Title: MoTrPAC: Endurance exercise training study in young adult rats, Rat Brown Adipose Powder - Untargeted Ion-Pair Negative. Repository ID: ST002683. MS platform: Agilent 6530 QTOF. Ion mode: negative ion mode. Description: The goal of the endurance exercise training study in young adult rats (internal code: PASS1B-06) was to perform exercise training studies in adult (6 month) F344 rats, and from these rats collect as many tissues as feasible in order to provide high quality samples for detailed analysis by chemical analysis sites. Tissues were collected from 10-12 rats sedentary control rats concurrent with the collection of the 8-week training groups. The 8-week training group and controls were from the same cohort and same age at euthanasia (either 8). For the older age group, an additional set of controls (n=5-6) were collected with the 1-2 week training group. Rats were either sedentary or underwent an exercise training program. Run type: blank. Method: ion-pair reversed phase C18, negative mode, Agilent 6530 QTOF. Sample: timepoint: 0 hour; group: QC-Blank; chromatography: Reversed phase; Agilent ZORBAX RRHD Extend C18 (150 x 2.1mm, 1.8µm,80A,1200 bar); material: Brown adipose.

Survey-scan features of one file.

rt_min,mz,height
0.27,310.203,1.8e4
0.39,980.017,3.9e5
0.39,982.991,1.1e5
0.39,1037.931,2.7e4
0.39,955.972,2.2e4
0.39,966.001,9.5e3
0.39,1062.018,8.0e3
0.39,957.969,8.0e3
0.39,1155.977,7.6e3
0.97,116.929,1.6e4
1.00,686.970,1.1e4
1.02,709.001,3.5e4
1.02,1160.993,1.2e4
1.02,636.000,1.0e4
1.02,854.972,7.7e3
1.02,290.999,6.7e3
1.02,775.023,5.9e3
1.02,973.983,4.8e3
1.04,223.014,6.2e4
1.04,791.001,3.1e4
1.04,873.002,3.0e4
1.04,955.002,2.7e4
1.04,537.001,2.4e4
1.04,1037.003,2.3e4
1.04,1119.003,2.2e4
1.04,743.046,2.2e4
1.04,825.045,1.9e4
1.04,1027.043,1.9e4
1.04,907.046,1.7e4
1.04,1105.008,1.6e4
1.04,1071.032,1.4e4
1.04,1100.970,9.8e3
1.04,1018.971,8.9e3
1.04,729.031,6.1e3
1.04,811.029,6.0e3
1.04,857.022,5.7e3
1.05,633.016,6.5e5
1.05,715.017,6.4e5
1.05,551.016,5.9e5
1.05,797.017,5.4e5
1.05,879.017,4.5e5
1.05,469.016,4.4e5
1.05,387.015,3.9e5
1.05,961.018,3.8e5
1.05,1043.018,2.9e5
1.05,141.013,2.3e5
1.05,1125.018,2.2e5
1.05,305.014,1.9e5
1.05,921.005,9.6e4
1.05,1003.005,8.8e4
1.05,1085.006,7.4e4
1.05,1167.007,6.2e4
1.05,59.013,3.3e4
1.05,701.003,3.3e4
1.05,699.043,3.1e4
1.05,865.004,2.8e4
1.05,863.044,2.7e4
1.05,617.042,2.7e4
1.05,947.004,2.6e4
1.05,945.044,2.4e4
1.05,1029.005,2.2e4
1.05,535.042,2.1e4
1.05,661.046,1.8e4
1.05,1111.006,1.8e4
1.05,1187.010,1.8e4
1.05,1109.042,1.7e4
1.05,1146.009,1.6e4
1.05,1193.004,1.5e4
1.05,453.042,1.5e4
1.05,1191.042,1.4e4
1.05,1064.009,1.3e4
1.05,1023.008,1.1e4
1.05,371.041,9.4e3
1.05,987.030,9.1e3
1.05,982.008,9.1e3
1.05,936.970,8.9e3
1.05,1069.028,8.5e3
1.05,1167.510,7.7e3
1.05,1182.971,7.7e3
1.05,941.007,7.3e3
1.05,782.047,7.2e3
1.05,1183.989,6.4e3
1.05,784.007,6.2e3
1.05,1044.514,5.7e3
1.05,812.988,5.6e3
1.05,333.045,5.6e3
1.05,1040.001,5.4e3
1.05,989.989,5.4e3
1.05,730.989,5.0e3
1.05,1047.000,4.8e3
1.07,839.004,1.1e5
1.07,757.004,1.1e5
1.07,579.046,1.4e4
1.07,810.971,1.0e4
1.07,1136.979,9.3e3
1.07,823.031,8.6e3
1.07,553.995,8.4e3
1.07,905.031,7.9e3
1.07,710.004,6.9e3
1.07,772.972,6.8e3
1.07,1142.977,5.4e3
1.07,690.977,5.2e3
1.07,1174.989,5.1e3
1.07,712.913,4.9e3
1.09,726.973,2.0e4
1.09,644.974,2.0e4
1.09,646.969,1.0e4
1.09,892.976,9.9e3
1.09,1096.978,7.4e3
1.09,841.991,5.8e3
1.09,1122.969,5.8e3
1.09,923.996,5.1e3
1.09,1005.994,5.0e3
1.09,1040.972,4.9e3
1.10,792.998,1.4e4
1.10,710.997,1.3e4
1.10,146.966,1.2e4
1.10,874.994,1.0e4
1.10,850.983,9.5e3
1.10,916.984,6.6e3
1.10,826.994,5.2e3
1.10,868.978,5.2e3
1.12,422.998,2.3e4
1.12,522.973,1.1e4
1.12,440.971,8.6e3
1.12,546.992,7.5e3
1.12,580.986,6.7e3
1.12,538.998,5.2e3
1.14,516.956,1.1e4
1.14,340.995,1.0e4
1.14,316.979,9.9e3
1.14,498.984,9.2e3
1.14,556.972,7.5e3
1.14,598.958,7.4e3
1.14,400.979,6.4e3
1.15,217.003,3.7e4
1.15,416.981,7.5e3
1.15,474.968,7.3e3
1.15,374.992,7.1e3
1.15,434.951,6.8e3
1.15,518.952,5.1e3
1.17,234.976,2.3e4
1.17,116.929,2.2e4
1.17,299.006,1.7e4
1.17,392.965,6.2e3
1.17,216.854,5.4e3
1.17,456.996,5.2e3
1.19,229.175,6.0e3
1.24,280.113,7.4e3
1.25,150.079,2.9e4
1.25,323.147,9.7e3
1.25,107.046,5.5e3
1.27,122.065,1.1e4
1.27,295.132,7.8e3
1.37,160.936,8.2e3
1.40,59.015,8.5e3
1.40,525.088,4.9e3
1.42,279.078,1.5e4
1.42,130.945,1.5e4
1.42,361.081,1.4e4
1.42,203.092,8.6e3
1.42,132.924,6.6e3
1.42,423.155,6.2e3
1.42,379.053,6.0e3
1.42,461.057,5.9e3
1.44,121.088,9.2e3
1.44,443.084,8.7e3
1.44,537.042,5.1e3
1.45,61.989,1.0e4
1.68,340.995,7.2e3
1.68,505.001,6.5e3
1.70,498.983,8.2e3
1.82,416.979,8.2e3
1.83,422.998,9.0e3
1.85,516.954,9.0e3
1.85,394.962,4.9e3
1.88,392.965,1.1e4
1.88,580.986,7.2e3
1.90,299.006,2.9e4
1.92,387.027,6.1e3
1.93,318.976,5.4e3
1.95,474.968,1.7e4
1.95,434.950,8.0e3
1.97,476.965,7.5e3
1.97,400.979,6.0e3
1.97,632.956,5.2e3
1.97,492.949,4.9e3
1.98,141.017,1.9e4
1.98,656.954,5.2e3
2.00,381.010,2.7e4
2.00,556.971,1.7e4
2.00,374.992,1.7e4
2.00,216.854,1.5e4
2.00,638.974,1.1e4
2.00,545.016,9.1e3
2.00,720.976,6.3e3
2.00,598.958,6.2e3
2.00,576.940,5.3e3
2.02,217.003,5.5e4
2.02,463.013,2.2e4
